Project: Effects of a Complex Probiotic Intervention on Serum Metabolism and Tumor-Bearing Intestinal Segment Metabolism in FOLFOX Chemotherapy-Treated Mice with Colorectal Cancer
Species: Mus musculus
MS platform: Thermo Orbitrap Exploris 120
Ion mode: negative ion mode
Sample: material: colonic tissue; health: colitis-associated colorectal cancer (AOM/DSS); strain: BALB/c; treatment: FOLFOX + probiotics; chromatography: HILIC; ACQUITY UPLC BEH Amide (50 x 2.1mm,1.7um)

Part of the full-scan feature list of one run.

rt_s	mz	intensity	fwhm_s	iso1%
173	281.995	9.6e5	7	-
173	206.010	5.6e5	8	-
173	262.085	3.4e5	3	-
173	363.997	2.8e5	5	-
173	348.021	2.7e5	5	-
173	428.990	2.3e5	5	-
173	413.014	2.2e5	5	-
173	221.984	2.0e5	13	-
173	580.970	1.9e5	4	-
173	284.970	1.9e5	5	-
173	268.993	1.9e5	6	-
173	392.160	1.7e5	4	-
173	192.033	1.6e5	3	-
174	341.082	1.9e6	7	10
174	267.145	7.6e5	4	11
174	381.075	3.9e5	3	-
174	288.119	3.6e5	7	-
174	351.114	2.4e5	3	-
174	349.963	2.4e5	5	-
174	276.101	2.3e5	3	-
174	355.980	1.7e5	3	-
175	327.062	1.4e6	3	14
175	343.036	9.1e5	3	14
175	344.082	7.9e5	3	-
175	383.121	5.5e5	3	-
175	224.958	4.6e5	5	-
175	387.070	4.4e5	3	26
175	163.039	4.2e5	3	-
175	308.124	4.0e5	3	-
175	406.101	3.4e5	3	-
175	452.064	3.1e5	3	-
175	283.077	3.1e5	7	-
175	473.125	2.8e5	5	-
175	325.088	2.7e5	8	-
175	490.032	2.6e5	3	-
175	403.048	2.5e5	3	-
175	306.097	2.2e5	4	-
175	199.969	2.1e5	3	-
175	425.039	2.1e5	3	-
175	139.026	2.0e5	8	-
